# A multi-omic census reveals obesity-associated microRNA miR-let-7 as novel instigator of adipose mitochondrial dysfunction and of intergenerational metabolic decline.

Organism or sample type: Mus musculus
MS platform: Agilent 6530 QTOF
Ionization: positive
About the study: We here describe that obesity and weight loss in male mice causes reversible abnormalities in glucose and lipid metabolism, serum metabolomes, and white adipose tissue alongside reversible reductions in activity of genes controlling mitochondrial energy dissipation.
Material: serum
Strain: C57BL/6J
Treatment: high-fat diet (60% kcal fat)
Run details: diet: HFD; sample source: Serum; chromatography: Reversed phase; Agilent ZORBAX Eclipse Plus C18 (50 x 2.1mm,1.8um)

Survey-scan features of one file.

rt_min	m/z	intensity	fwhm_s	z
3.99	100.183	8.8e2	2	-
3.99	139.965	6.9e2	2	-
4.00	316.198	1.7e3	3	-
4.00	186.077	7.8e2	3	-
4.00	207.987	6.6e2	3	-
4.00	585.796	2.2e3	3	2
4.00	103.040	1.4e3	1	-
4.00	96.961	7.4e2	3	-
4.01	313.067	2.2e3	2	-
4.01	235.117	1.7e3	2	-
4.01	790.879	3.7e3	2	2
4.01	527.593	2.9e3	3	3
4.01	307.130	9.1e2	2	-
4.01	150.527	8.4e2	2	-
4.01	127.048	7.3e2	3	-
4.02	463.107	3.4e3	2	-
4.02	305.023	3.3e3	1	-
4.02	740.359	3.2e3	2	2
4.02	841.324	2.3e3	1	-
4.02	493.908	2.0e3	2	3
4.02	131.072	1.6e3	3	-
4.02	447.139	1.5e3	1	-
4.02	786.162	1.4e3	4	1
4.02	637.236	1.3e3	2	-
4.02	654.641	1.2e3	2	-
4.02	666.196	1.1e3	2	-
4.02	505.115	9.8e2	2	-
4.02	462.103	8.3e2	2	-
4.02	530.183	6.8e2	2	-
4.02	443.237	3.6e3	2	-
4.02	921.471	1.3e3	2	-
4.02	171.066	1.0e3	3	-
4.03	573.313	3.0e3	3	-
4.03	922.461	1.3e3	2	-
4.03	461.241	1.3e3	2	-
4.04	925.380	2.1e3	2	-
4.04	1013.444	1.4e3	2	1
4.04	175.118	7.9e2	4	-
4.04	917.895	3.4e3	2	2
4.04	450.218	2.9e3	2	-
4.04	459.704	1.7e3	2	2
4.04	574.309	1.4e3	3	1
4.04	661.325	1.2e3	3	1
4.04	464.201	1.1e3	3	-
4.05	455.954	3.4e3	2	2
4.05	612.266	2.6e3	2	3
4.05	456.202	2.6e3	2	-
4.05	449.963	2.2e3	3	2
4.05	459.450	1.8e3	3	2
4.05	920.893	1.4e3	3	-
4.05	284.136	1.1e3	2	-
4.05	463.191	1.1e3	3	-
4.05	866.294	9.2e2	2	-
4.05	593.942	8.3e2	2	-
4.05	675.837	6.6e2	2	-
4.05	606.943	2.8e3	2	3
4.05	844.314	2.1e3	2	1
4.05	922.380	1.5e3	2	-
4.05	617.258	1.3e3	3	-
4.05	929.392	1.2e3	2	-
4.05	936.868	1.2e3	3	2
4.05	281.118	1.1e3	1	-
4.06	195.076	1.5e3	1	-
4.06	445.255	1.9e3	3	1
4.06	230.060	1.6e3	2	-
4.06	349.147	1.3e3	2	-
4.06	847.364	8.9e2	2	-
4.07	163.039	1.3e3	2	-
4.07	360.162	1.0e3	3	-
4.07	136.053	7.7e2	2	-
4.07	859.383	7.0e2	2	-
4.07	561.228	6.8e2	3	-
4.07	368.190	4.1e3	1	-
4.07	132.100	2.6e3	5	-
4.07	385.215	1.9e3	2	-
4.07	450.213	9.2e2	2	-
4.07	161.040	7.5e2	2	-
4.07	406.155	6.9e2	2	-
4.07	142.961	6.6e2	4	-
4.08	341.044	3.9e3	2	-
4.08	421.168	3.6e3	3	-
4.08	416.213	2.7e3	2	-
4.08	363.025	1.7e3	2	-
4.08	613.271	9.4e2	4	-
4.08	154.970	9.2e2	8	-
4.08	338.178	8.7e2	3	-
4.08	178.122	8.1e2	3	-
4.09	183.099	1.5e3	4	-
4.09	437.153	1.2e3	2	-
4.09	68.994	9.2e2	10	-
4.09	480.248	7.9e2	1	-
4.09	224.129	7.8e2	5	-
4.09	927.268	6.8e2	2	2
4.09	851.356	1.4e3	3	-
4.09	460.270	1.3e3	2	-
4.09	116.976	1.2e3	10	-
4.09	601.872	1.1e3	2	-
4.09	139.963	7.9e2	6	-
4.09	898.341	7.8e2	1	-
4.09	147.071	7.2e2	2	-
4.10	611.193	3.5e3	2	3
4.10	916.280	3.3e3	2	2
4.10	143.105	2.9e3	3	-
4.10	566.907	2.4e3	1	-
4.10	908.300	1.8e3	3	1
4.10	158.096	1.8e3	2	-
4.10	605.864	1.5e3	3	3
4.10	911.308	1.3e3	1	1
4.10	360.221	9.9e2	4	-
4.10	365.177	1.0e3	3	-
4.10	915.785	7.4e2	2	-
4.11	512.246	4.1e3	2	1
4.11	533.175	3.8e3	2	1
4.11	853.805	1.0e3	2	2
4.11	539.184	4.1e3	2	1
4.11	133.088	2.0e3	4	-
4.11	177.113	1.3e3	2	-
4.11	131.522	7.4e2	2	-
4.11	328.231	7.2e2	2	-
4.11	557.776	6.7e2	2	-
4.12	952.487	3.4e3	2	1
4.12	222.100	2.0e3	3	-
4.12	89.060	1.8e3	2	-
4.12	323.132	1.7e3	2	-
4.12	136.071	1.6e3	2	-
4.12	111.045	8.1e2	3	-
4.12	130.046	6.6e2	3	-
4.12	161.062	9.9e2	3	-
4.12	166.084	7.8e2	11	-
4.13	196.098	4.0e3	2	-
4.13	666.310	2.5e3	2	1
4.13	195.995	7.8e2	4	-
4.13	150.090	1.2e3	2	-
4.13	225.109	8.1e2	1	-
4.14	190.051	2.9e3	2	-
4.14	420.236	2.2e3	3	-
4.14	303.110	1.8e3	2	-
4.14	178.119	1.4e3	5	-
4.14	226.104	1.4e3	2	-
4.14	129.057	8.4e2	2	-
4.14	621.278	7.1e2	1	-
4.15	224.094	2.3e3	1	-
4.15	509.204	2.0e3	3	-
4.15	186.112	1.8e3	2	-
4.15	514.289	1.3e3	3	-
4.15	531.186	9.9e2	3	-
4.15	167.105	7.2e2	4	-
4.15	103.040	1.4e3	3	-
4.15	659.247	1.4e3	2	-
4.15	357.094	1.2e3	3	-
4.15	251.148	9.3e2	2	-
4.15	206.152	8.3e2	5	-
4.16	284.173	3.9e3	2	-
4.16	267.144	2.8e3	2	-
4.16	110.010	8.7e2	9	-
4.16	127.037	7.6e2	2	-
4.16	408.220	2.8e3	2	-
4.16	240.146	8.8e2	3	-
4.17	465.194	2.4e3	2	-
4.17	460.239	2.4e3	2	-
4.17	245.099	2.4e3	2	-
4.17	262.148	1.6e3	1	-
4.17	274.109	1.3e3	2	-
4.17	195.993	1.1e3	6	-
4.17	223.114	1.0e3	2	-
4.17	159.967	8.2e2	10	-
4.17	487.178	1.0e3	2	-
4.17	466.580	9.1e2	3	-
4.17	90.008	8.5e2	5	-
4.18	412.218	1.8e3	1	-
4.18	179.991	1.7e3	10	-
4.18	429.244	1.6e3	2	-
4.18	145.047	1.2e3	9	-
4.18	127.040	9.8e2	2	-
4.18	698.863	8.5e2	3	-
4.18	206.099	8.2e2	4	-
4.18	698.607	7.9e2	2	2
4.18	559.098	7.3e2	3	-
4.18	577.202	3.9e3	2	1
4.18	158.082	3.9e3	1	-
4.18	226.164	2.9e3	2	-
4.18	434.198	2.7e3	2	-
4.18	559.293	1.6e3	4	-
4.18	559.493	1.4e3	2	-
4.18	83.050	1.4e3	2	-
4.18	559.692	1.1e3	3	-
4.18	113.060	1.0e3	2	-
4.18	419.316	8.7e2	12	-
4.19	583.210	3.9e3	2	1
4.19	140.068	2.3e3	5	-
4.19	276.124	1.7e3	2	-
4.19	466.079	7.8e2	4	-
4.20	81.521	2.5e3	12	-
4.20	114.074	2.3e3	3	-
4.20	333.115	1.5e3	3	-
4.20	90.508	1.2e3	10	-
4.20	166.085	1.1e3	3	-
4.20	310.978	1.2e3	1	-
4.20	223.988	1.0e3	4	-
4.20	109.076	1.0e3	4	-
4.20	466.249	9.2e2	2	-
4.20	98.985	8.8e2	10	-
4.20	227.173	8.7e2	5	-
4.20	404.242	8.2e2	3	-
4.20	154.966	8.1e2	3	-
4.20	195.126	6.8e2	4	-
4.21	274.111	3.7e3	2	-
4.21	249.157	1.2e3	3	-
4.21	172.957	9.7e2	3	-
4.21	444.281	7.4e2	2	-
4.21	472.779	2.2e3	2	2
4.21	283.172	1.5e3	2	-
4.21	141.091	1.4e3	2	-
4.21	248.068	9.3e2	1	-
4.22	174.058	1.2e3	2	-
4.22	133.087	1.2e3	2	-
4.22	263.078	1.1e3	11	-
4.22	102.128	9.5e2	11	-
4.22	181.084	9.1e2	2	-
4.22	201.122	1.9e3	3	-
4.22	367.156	1.6e3	2	-
4.22	211.112	1.1e3	3	-
4.22	912.891	9.7e2	2	-
4.22	320.201	9.4e2	2	-
4.22	173.126	9.3e2	2	-
4.22	601.594	9.1e2	2	-
4.22	214.051	6.8e2	1	-
4.22	570.256	6.7e2	4	-
4.23	340.186	3.0e3	2	-
4.23	575.208	2.9e3	2	-
4.23	245.100	2.3e3	3	-
4.23	223.117	1.1e3	2	-
4.23	332.214	1.1e3	2	-
4.23	224.123	1.1e3	3	-
4.23	944.546	9.6e2	2	-
4.23	950.460	8.5e2	2	-
4.23	331.164	6.9e2	2	-
4.23	972.440	2.1e3	1	-
4.23	240.142	1.3e3	4	-
4.23	437.203	1.1e3	2	-
4.23	263.138	1.1e3	7	-
4.23	842.844	9.7e2	3	2
4.24	565.556	3.6e3	3	3
4.24	839.843	3.0e3	2	2
4.24	847.830	2.8e3	3	2
4.24	879.439	2.4e3	2	-
4.24	424.418	2.2e3	1	2
4.24	555.569	2.2e3	2	3
4.24	560.232	2.0e3	3	-
4.24	424.671	1.9e3	3	-
4.24	565.219	9.2e2	3	-
4.25	662.309	3.0e3	2	2
4.25	833.832	1.5e3	2	-
4.25	718.323	1.5e3	3	-
4.25	440.226	1.4e3	2	-
4.25	420.424	1.3e3	3	-
4.25	417.181	1.2e3	2	-
4.25	812.767	1.1e3	3	-
4.25	830.246	4.0e3	3	2
4.25	621.234	2.0e3	3	-
4.25	504.264	1.2e3	2	1
4.25	509.218	1.2e3	2	-
4.25	837.232	8.7e2	3	2
4.25	841.229	7.9e2	3	1
4.25	835.731	7.6e2	2	-
4.25	738.404	7.0e2	2	-
4.25	196.096	6.9e2	2	-
4.25	437.194	6.9e2	2	-
4.26	748.150	2.7e3	2	2
4.26	997.200	1.4e3	2	3
4.26	834.250	1.3e3	3	-
4.26	599.319	1.2e3	2	-
4.26	381.137	1.0e3	2	-
4.26	156.101	7.7e2	3	-
4.26	598.924	2.6e3	3	-
4.26	599.130	2.5e3	2	-
4.26	598.726	1.4e3	2	-
4.26	656.327	1.2e3	3	-
4.26	486.915	9.9e2	3	3
4.26	740.360	9.7e2	3	2
4.27	131.162	2.1e3	5	-
4.27	569.288	2.0e3	2	-
4.27	76.039	1.7e3	2	-
4.27	473.270	1.1e3	2	-
4.27	849.220	9.2e2	3	2
4.27	801.477	6.9e2	2	-
4.27	735.775	2.0e3	2	2
4.27	597.785	1.3e3	2	2
4.27	332.214	9.2e2	1	-
4.28	347.133	3.3e3	3	-
4.28	432.087	2.3e3	1	-
4.28	410.106	1.9e3	2	-
4.28	284.151	1.7e3	2	-
4.28	262.166	1.4e3	2	-
4.28	311.171	1.4e3	2	-
4.28	599.123	1.2e3	1	-
4.28	685.855	1.1e3	2	-
4.28	781.835	7.4e2	2	-
4.28	114.066	2.7e3	7	-
4.28	839.449	2.1e3	2	-
4.28	312.166	1.9e3	2	-
4.28	619.232	1.8e3	3	-
4.28	597.259	1.5e3	2	-
4.28	620.748	9.2e2	3	-
4.28	614.282	8.1e2	2	-
4.28	115.086	7.1e2	4	-
4.29	860.430	7.0e2	2	-
4.29	144.079	3.7e3	2	-
4.29	595.573	2.5e3	2	-
4.29	800.417	1.2e3	2	-
4.30	652.795	1.3e3	2	2
4.30	263.079	1.2e3	5	-
4.30	694.139	8.4e2	8	-
4.31	373.241	1.7e3	2	-
4.31	167.012	1.2e3	9	-
4.31	325.145	3.2e3	2	-
4.31	665.259	1.4e3	2	-
4.31	273.087	1.0e3	3	-
4.31	257.100	8.7e2	3	-
4.32	431.225	7.6e2	2	-
4.32	131.928	7.0e2	7	-
4.32	109.075	6.7e2	2	-
4.32	219.042	2.9e3	2	-
4.32	159.002	8.6e2	4	-
4.32	159.967	7.8e2	4	-
4.32	149.988	7.5e2	18	-
4.33	802.428	1.4e3	3	-
4.33	116.976	1.2e3	16	-
4.33	154.970	8.8e2	3	-
4.33	182.985	3.7e3	31	1
4.33	668.865	1.5e3	2	-
4.33	802.636	1.4e3	3	-
4.33	1003.037	1.3e3	3	-
4.33	517.296	8.5e2	2	-
4.33	710.980	8.2e2	2	-
4.33	668.699	6.9e2	3	-
4.34	802.821	1.5e3	3	-
4.34	802.618	1.4e3	4	-
4.34	97.969	1.3e3	21	-
4.34	668.854	1.2e3	3	3
4.34	1002.792	7.2e2	2	-
4.34	289.129	1.6e3	1	-
4.34	669.025	1.6e3	2	3
4.34	710.782	9.2e2	2	-
4.34	710.581	9.1e2	2	-
4.34	195.993	9.0e2	4	-
4.34	147.075	8.5e2	6	-
4.34	190.107	7.3e2	2	-
4.34	199.092	7.2e2	2	-
4.34	641.287	6.9e2	4	-
4.35	179.991	1.5e3	18	-
4.35	210.169	1.3e3	3	-
4.35	383.195	9.2e2	2	-
4.35	787.361	7.2e2	2	-
4.35	663.266	7.2e2	3	-
4.35	103.039	6.8e2	5	-
4.36	363.155	8.5e2	2	-
4.36	344.682	3.2e3	2	-
4.36	231.109	1.5e3	2	-
4.36	709.278	1.2e3	2	-
4.36	259.114	8.4e2	2	-
4.36	366.136	8.3e2	2	-
4.37	377.179	4.0e3	1	-
4.37	125.061	1.3e3	3	-
4.37	188.070	1.1e3	7	-
4.37	194.140	1.0e3	3	-
4.37	358.648	7.6e2	2	-
4.37	401.273	2.2e3	2	-
4.37	312.147	1.2e3	2	-
4.37	276.180	8.8e2	1	-
4.38	391.158	2.9e3	2	-
4.38	453.211	2.5e3	3	-
4.38	430.724	2.0e3	2	-
4.38	415.252	4.0e3	2	-
4.38	284.170	3.3e3	2	-
4.38	289.129	3.1e3	2	-
4.38	76.040	2.5e3	2	-
4.38	134.061	1.5e3	2	-
4.38	421.169	1.3e3	3	-
4.38	581.278	1.2e3	1	-
4.38	581.534	9.9e2	1	-
4.38	743.896	9.6e2	1	-
4.38	90.009	6.8e2	17	-
4.39	356.190	3.9e3	2	1
4.39	257.104	1.4e3	2	-
4.39	770.509	1.1e3	2	-
4.39	172.954	9.6e2	3	-
4.39	345.991	9.1e2	2	-
4.39	339.164	6.8e2	2	-
4.39	385.760	2.5e3	2	-
4.39	149.986	6.8e2	3	-
4.40	114.126	2.4e3	2	-
4.40	105.035	1.7e3	4	-
4.40	476.272	1.7e3	2	-
4.40	77.039	1.1e3	3	-
4.40	784.413	1.1e3	3	-
4.41	358.183	3.7e3	3	2
4.41	732.378	2.8e3	2	1
4.41	380.161	2.2e3	2	-
4.41	102.128	1.1e3	20	-
